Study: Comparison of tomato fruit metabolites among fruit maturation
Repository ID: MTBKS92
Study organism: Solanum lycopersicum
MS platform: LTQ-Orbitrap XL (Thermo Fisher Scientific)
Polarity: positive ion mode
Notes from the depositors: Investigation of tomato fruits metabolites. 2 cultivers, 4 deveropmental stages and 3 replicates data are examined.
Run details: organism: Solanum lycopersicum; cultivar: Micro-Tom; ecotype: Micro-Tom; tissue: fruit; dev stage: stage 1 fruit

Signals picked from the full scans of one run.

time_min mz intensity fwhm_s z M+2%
25.32 746.858 8.6e4 9 - -
25.32 189.360 7.7e4 15 - -
25.35 223.060 3.3e5 23 - -
25.35 577.595 3.0e5 5 1 -
25.35 189.734 2.9e5 15 - -
25.35 519.285 2.7e5 16 - -
25.35 577.496 2.7e5 16 - -
25.35 199.219 2.6e5 16 - -
25.35 189.724 2.6e5 22 - -
25.35 189.728 2.5e5 21 - -
25.35 457.134 2.5e5 13 - -
25.35 189.750 2.4e5 22 - -
25.35 526.249 2.3e5 14 - -
25.35 472.244 2.3e5 13 - -
25.35 189.712 2.2e5 15 - -
25.35 198.427 2.1e5 14 - -
25.35 577.675 2.0e5 21 2 -
25.35 189.708 2.0e5 22 - -
25.35 189.760 2.0e5 25 - -
25.35 526.823 2.0e5 27 - -
25.35 577.656 1.9e5 11 - -
25.35 131.699 1.8e5 21 - -
25.35 577.665 1.8e5 22 2 -
25.35 189.700 1.7e5 15 - -
25.35 456.995 1.7e5 15 - -
25.35 575.189 1.6e5 23 - -
25.35 658.073 1.6e5 15 - -
25.35 1098.570 1.6e5 5 - -
25.35 189.777 1.5e5 23 - -
25.35 451.748 1.5e5 11 - -
25.35 1035.734 1.4e5 14 - -
25.35 1058.048 1.2e5 6 - -
25.35 189.785 1.2e5 23 - -
25.35 1042.321 1.2e5 21 - -
25.35 189.688 1.0e5 23 - -
25.35 199.234 1.0e5 17 - -
25.35 199.307 9.7e4 13 - -
25.35 198.413 9.5e4 10 - -
25.35 199.215 8.6e4 16 - -
25.35 189.681 7.6e4 12 - -
25.35 199.207 7.6e4 16 - -
25.35 504.192 6.5e4 22 - -
25.37 526.255 3.0e5 16 - -
25.37 416.368 2.7e5 6 - -
25.37 577.533 2.7e5 21 - -
25.37 457.167 2.6e5 16 - -
25.37 579.363 2.6e5 20 - -
25.37 578.501 2.6e5 19 - -
25.37 457.172 2.3e5 20 - -
25.37 460.163 1.7e5 27 - -
25.37 198.418 1.0e5 19 - -
25.37 415.322 8.6e4 14 - -
25.37 370.724 7.3e4 9 - -
25.39 436.740 2.0e5 19 - -
25.39 579.475 1.0e5 14 - -
25.41 577.562 1.4e5 10 - -
25.43 577.488 2.0e5 5 - -
25.43 327.515 1.8e5 10 - -
25.43 978.532 1.4e5 8 - -
25.43 436.744 1.4e5 17 - -
25.43 198.425 1.1e5 23 - -
25.43 1035.690 1.1e5 13 - -
25.43 560.739 1.1e5 7 - -
25.45 118.619 2.9e5 12 - -
25.45 577.523 2.2e5 12 - -
25.45 578.303 1.9e5 16 - -
25.45 577.608 1.7e5 13 - -
25.45 577.634 1.6e5 10 - -
25.45 577.643 1.4e5 11 - -
25.45 560.390 1.3e5 7 - -
25.45 526.843 7.5e4 10 - -
25.45 199.144 7.4e4 7 - -
25.45 519.786 7.3e4 12 - -
25.47 199.226 3.1e5 20 - -
25.47 118.675 3.0e5 14 - -
25.47 1103.594 2.6e5 14 - -
25.47 526.320 2.4e5 11 - -
25.47 122.288 2.1e5 14 - -
25.47 1058.566 1.7e5 14 - -
25.47 541.791 1.4e5 22 - -
25.47 578.512 1.4e5 12 - -
25.47 1092.575 1.4e5 7 2 -
25.47 578.550 1.3e5 12 - -
25.47 388.175 1.2e5 13 - -
25.47 472.245 1.1e5 13 - -
25.47 577.775 1.0e5 9 - -
25.47 578.601 8.6e4 17 - -
25.47 189.684 7.7e4 23 - -
25.47 117.729 7.7e4 10 - -
25.47 266.388 6.7e4 6 - -
25.47 118.786 4.9e4 11 - -
25.49 416.329 1.7e5 5 - -
25.49 978.029 1.2e5 13 - -
25.49 460.272 1.2e5 13 - -
25.49 122.399 1.0e5 18 - -
25.49 724.681 1.0e5 10 - -
25.49 457.174 9.2e4 8 - -
25.49 259.076 6.7e4 11 - -
25.49 578.206 5.7e4 13 - -
25.51 133.050 1.7e5 10 - -
25.51 545.256 1.1e5 16 - -
25.51 295.079 9.0e4 8 - -
25.51 577.336 7.8e4 11 - -
25.51 122.343 6.6e4 10 - -
25.51 198.437 6.2e4 11 - -
25.51 526.196 5.6e4 11 - -
25.53 1092.072 1.5e5 11 - -
25.53 1084.580 1.1e5 11 - -
25.53 456.976 9.3e4 7 - -
25.53 198.430 5.3e4 19 - -
25.53 199.243 4.8e4 13 - -
25.55 199.229 1.9e5 8 - -
25.55 436.739 1.0e5 7 - -
25.55 568.743 7.1e4 12 - -
25.55 1035.710 7.0e4 6 - -
25.55 199.147 3.9e4 12 - -
25.57 555.260 1.9e5 7 - -
25.57 577.320 1.6e5 6 - -
25.57 559.733 1.3e5 18 2 -
25.57 561.256 1.3e5 19 2 -
25.57 578.255 1.2e5 12 - -
25.57 577.274 1.1e5 8 - -
25.57 416.330 1.0e5 7 - -
25.57 353.180 1.0e5 7 - -
25.57 370.724 7.8e4 12 - -
25.57 542.293 7.7e4 22 - -
25.57 358.840 7.2e4 18 - -
25.57 527.280 5.9e4 10 - -
25.57 199.310 5.6e4 6 - -
25.57 698.358 5.2e4 10 - -
25.57 578.627 5.1e4 7 - -
25.57 538.260 4.4e4 16 - -
25.59 1085.575 6.1e4 6 - -
25.59 577.504 5.7e4 8 - -
25.59 560.760 5.2e4 7 - -
25.59 526.218 4.6e4 14 - -
25.61 578.364 2.0e5 13 1 -
25.61 577.441 1.6e5 5 - -
25.61 579.378 9.2e4 6 - -
25.61 1036.599 8.5e4 8 - -
25.61 1035.638 7.8e4 13 - -
25.61 707.675 4.3e4 8 3 -
25.61 592.314 3.4e4 10 - -
25.61 457.124 3.1e4 13 - -
25.63 416.335 1.1e5 17 - -
25.63 577.301 7.7e4 5 - -
25.63 567.742 4.2e4 19 - -
25.65 560.258 1.1e5 16 - -
25.65 712.030 4.8e4 11 - -
25.65 456.984 4.4e4 6 - -
25.65 613.301 3.8e4 13 2 -
25.67 526.341 6.9e4 11 - -
25.67 457.135 4.7e4 9 - -
25.69 578.498 3.9e4 11 - -
25.69 199.239 3.1e4 10 - -
25.71 295.095 9.5e4 11 - -
25.71 579.366 6.1e4 10 - -
25.71 114.949 5.2e4 6 - -
25.71 198.432 4.6e4 7 - -
25.71 577.523 3.8e4 10 - -
25.71 456.992 3.3e4 7 - -
25.73 577.695 6.2e4 9 - -
25.73 577.733 4.5e4 7 - -
25.73 577.534 3.7e4 11 1 -
25.75 1034.614 1.0e5 5 - -
25.75 533.301 4.5e4 9 - -
25.75 577.627 3.5e4 15 - -
25.75 577.777 3.1e4 18 - -
25.77 474.358 1.3e5 9 1 -
25.77 189.732 5.5e4 11 - -
25.77 577.759 3.2e4 5 - -
25.79 1092.559 1.7e5 14 1 20
25.79 541.312 7.4e4 32 - -
25.79 1064.563 4.9e4 34 - -
25.79 577.679 4.5e4 9 - -
25.79 577.597 4.2e4 6 - -
25.79 237.087 3.5e4 6 - -
25.79 812.419 3.4e4 11 - -
25.79 469.155 3.2e4 27 - -
25.81 1034.491 3.9e4 12 - -
25.83 526.321 3.3e4 14 - -
25.85 414.337 6.9e4 13 1 -
25.88 525.286 2.1e5 14 2 -
25.88 541.299 1.0e5 27 2 -
25.88 230.175 7.4e4 13 - -
25.88 901.480 6.3e4 12 1 -
25.88 457.145 6.2e4 9 - -
25.88 577.651 5.4e4 8 - -
25.88 212.164 4.1e4 14 - -
25.90 113.132 4.2e4 488 - -
25.92 1070.574 1.2e5 11 1 19
25.92 577.763 3.7e4 4 - -
25.92 327.525 3.7e4 19 - -
25.94 126.055 3.9e4 275 - -
25.96 238.071 5.7e4 813 - -
25.96 1046.554 4.1e4 21 - -
25.99 194.081 9.0e4 255 - -
26.01 195.088 2.0e5 14 - -
26.03 103.112 3.7e4 450 - -
26.03 613.301 3.6e4 8 2 -
26.03 327.507 3.5e4 13 - -
26.08 248.113 5.8e4 201 - -
26.10 235.176 4.0e4 20 - -
26.13 231.106 4.1e4 47 - -
26.13 909.111 3.3e4 11 - -
26.15 502.775 2.3e5 11 2 -
26.15 513.766 5.7e4 11 2 -
26.15 525.304 4.6e4 13 2 -
26.17 111.616 2.1e5 11 - -
26.17 427.145 1.5e5 11 1 -
26.17 111.728 1.1e5 11 - -
26.17 909.362 8.3e4 8 2 -
26.17 909.612 7.6e4 10 - -
26.17 842.490 7.0e4 10 1 -
26.17 533.301 6.1e4 19 - -
26.17 592.421 5.7e4 11 1 -
26.17 265.092 4.8e4 11 - -
26.17 589.197 4.7e4 11 - -
26.17 910.112 3.4e4 16 - -
26.17 247.081 3.4e4 11 - -
26.20 1049.553 1.9e5 11 1 20
26.20 1048.569 6.8e4 11 - -
26.20 229.071 5.8e4 13 - -
26.20 1084.591 3.4e4 11 - -
26.22 938.532 1.1e5 12 1 14
26.22 422.752 3.9e4 11 - -
26.22 199.236 3.5e4 16 - -
26.24 100.389 1.2e5 12 - -
26.24 100.500 5.8e4 9 - -
26.24 205.143 4.4e4 15 - -
26.24 1019.560 3.8e4 9 2 -
26.38 811.266 3.1e5 12 1 11
26.38 1033.559 3.4e4 13 - -
26.43 1024.156 9.9e4 9 2 -
26.43 540.947 3.7e4 34 - -
26.43 198.097 3.6e4 184 - -
26.46 1024.406 1.2e5 9 2 -
26.46 1023.905 4.1e4 10 - -
26.49 590.405 6.7e4 12 1 -
26.49 235.174 3.2e4 52 - -
26.52 696.192 1.3e5 11 1 -
26.52 1046.553 9.6e4 12 1 -
26.52 532.293 8.3e4 11 2 -
26.52 679.166 3.8e4 11 - -
26.52 199.239 3.3e4 18 - -
26.55 1098.570 3.2e4 11 1 -
26.58 216.196 7.4e4 13 - -
26.61 569.294 4.5e4 18 2 -
26.64 1348.675 5.8e4 11 1 -
26.70 748.302 4.0e4 11 - -
26.73 523.254 1.5e5 11 1 -
26.73 275.200 8.8e4 11 - -
26.73 823.340 4.3e4 14 1 -
26.73 541.264 3.7e4 13 - -
26.79 171.102 4.5e4 607 - -
26.79 199.244 3.1e4 13 - -
26.82 254.102 3.6e4 292 - -
26.88 548.394 2.7e5 12 1 5
26.88 195.088 2.0e5 55 - -
26.88 511.288 8.0e4 11 2 -
26.88 111.616 3.7e4 9 - -
26.91 899.463 4.9e4 12 1 -
26.94 582.276 1.4e5 12 1 -
26.94 1216.633 1.3e5 11 1 27
26.94 887.500 1.2e5 11 1 -
27.03 235.185 6.9e4 14 - -
27.03 362.217 4.0e4 344 - -
27.03 155.003 3.7e4 354 - -
27.06 740.458 1.1e5 14 1 -
27.06 318.191 4.7e4 352 - -
27.06 235.176 3.9e4 16 - -
27.06 334.186 3.2e4 354 - -
27.09 823.340 8.6e4 12 1 -
27.09 392.228 3.3e4 120 - -
27.09 290.160 3.0e4 977 - -
27.12 807.345 4.1e4 9 - -
27.12 645.292 3.6e4 9 - -
27.15 650.426 3.6e4 11 1 -
27.24 195.088 2.2e5 30 - -
27.24 371.316 5.2e4 1029 - -
27.24 346.222 3.5e4 345 - -
27.27 430.368 1.3e5 11 1 -
27.27 547.317 9.1e4 11 2 -
27.27 443.762 5.3e4 9 - -
27.27 116.508 4.8e4 11 - -
27.27 183.102 4.8e4 1244 - -
27.27 1230.612 4.1e4 9 1 -
27.39 163.133 4.2e4 531 - -
27.42 143.034 6.1e4 397 - -
27.42 645.292 5.8e4 12 1 -
27.45 807.345 9.1e4 12 1 -
27.52 476.228 4.5e4 14 1 -
27.58 596.328 3.5e4 14 - -
27.62 523.254 9.7e4 12 1 -
27.62 558.291 9.3e4 12 1 -
27.62 541.264 8.6e4 14 - -
27.62 275.201 6.5e4 14 - -
27.62 177.034 3.8e4 776 - -
27.65 199.247 3.2e4 68 - -
27.68 918.506 2.5e5 12 1 14
27.68 227.128 4.9e4 1341 - -
27.71 195.088 2.0e5 26 - -
27.74 235.176 5.8e4 12 - -
27.78 775.448 1.3e5 12 1 -
27.78 420.223 8.2e4 15 1 -
27.78 235.185 5.1e4 15 - -
27.81 1050.548 2.1e5 12 1 20
27.81 594.400 2.1e5 14 1 -
27.81 542.260 5.1e4 15 - -
27.81 432.347 3.7e4 19 - -
27.81 199.244 3.5e4 24 - -
27.84 534.291 1.2e5 12 2 -
27.88 1018.558 2.0e5 12 1 19
27.88 518.296 1.4e5 12 2 -
27.88 362.735 5.5e4 12 2 -
27.88 428.756 5.1e4 10 2 -
27.91 1084.590 4.3e4 10 1 -
27.94 790.458 4.6e4 13 1 -
28.00 364.233 3.7e4 339 - -
28.11 940.548 9.3e4 10 1 -
28.14 368.022 7.0e4 13 1 -
28.17 371.993 3.3e4 15 - -
28.17 569.102 3.0e4 13 - -
28.22 235.175 3.3e4 73 - -
28.25 602.310 1.2e5 10 1 -
28.28 504.280 7.2e4 14 1 -
28.31 1123.678 4.0e4 302 - -
28.31 469.243 3.1e4 10 - -
28.37 586.249 3.2e4 13 - -
28.43 195.088 2.1e5 15 - -
28.56 1086.606 6.5e4 10 1 -
28.56 1069.579 4.2e4 10 1 -
28.59 214.180 1.4e5 33 1 -
28.62 264.232 5.0e4 18 - -
28.62 327.498 3.0e4 23 - -
28.69 547.299 5.2e4 10 2 -
28.79 1075.366 5.0e4 12 1 -
28.99 122.096 7.4e4 2673 1 -
29.02 195.088 2.0e5 14 - -
29.02 151.097 5.1e4 1196 - -
29.05 376.233 4.1e4 352 - -
29.25 229.143 3.4e4 700 - -
29.38 195.088 1.9e5 20 - -
29.61 244.191 3.2e5 16 1 -
29.61 226.180 2.1e5 16 1 -
29.61 637.338 1.0e5 14 2 -
29.61 306.191 3.4e4 343 - -
29.75 391.284 1.2e5 1830 1 -
29.75 235.184 7.7e4 6 - -
29.75 1124.681 3.1e4 196 - -
29.78 171.149 2.1e5 1275 - -
29.78 101.060 3.3e4 1128 - -
29.84 195.088 2.0e5 34 - -
29.84 382.029 6.9e4 2568 - -
29.84 199.244 3.8e4 22 - -
29.84 327.518 3.3e4 30 - -
29.84 427.378 3.1e4 952 - -
29.88 420.259 3.2e4 344 - -
29.91 235.175 4.4e4 36 - -
30.01 158.003 1.6e5 1883 - -
30.01 199.180 5.0e4 974 - -
30.04 201.008 1.5e5 1245 - -
30.04 602.310 3.8e4 12 1 -
30.04 199.242 3.1e4 14 - -
30.14 378.043 3.3e4 62 - -
30.28 739.426 8.5e4 12 1 -
30.28 235.185 6.7e4 12 - -
30.28 235.176 5.4e4 56 - -
30.28 327.524 3.0e4 56 - -
30.44 181.065 3.3e4 18 - -
30.44 336.202 3.2e4 1352 - -
30.51 141.091 4.3e4 1637 - -
30.64 158.154 3.5e4 22 - -
30.67 199.133 4.6e4 32 - -
30.71 774.464 4.7e4 12 1 -
30.74 181.122 4.7e4 50 - -
30.84 235.187 3.4e4 26 - -
30.84 327.500 3.1e4 14 - -
30.88 157.086 3.6e4 1102 - -
30.88 130.008 3.1e4 16 - -
31.07 294.264 4.3e4 28 - -
31.11 266.233 9.8e4 30 1 -
31.14 173.154 6.5e4 30 - -
31.14 223.064 3.3e4 182 - -
31.24 661.287 8.1e4 14 1 -
31.31 235.185 7.4e4 21 - -
31.31 376.046 3.6e4 10 - -
31.34 378.044 3.8e4 38 - -
31.37 235.175 5.3e4 22 - -
31.44 271.154 3.1e4 1276 - -
31.47 327.500 3.1e4 14 - -
31.50 414.337 4.1e4 36 - -
31.50 215.128 3.1e4 658 - -
31.54 195.088 2.1e5 84 - -
31.54 123.080 8.8e4 2908 - -
31.54 169.086 8.7e4 979 - -
31.54 626.279 3.8e4 2633 - -
31.54 197.117 3.4e4 834 - -
31.56 381.035 1.1e5 2692 - -
31.56 103.095 5.5e4 271 - -
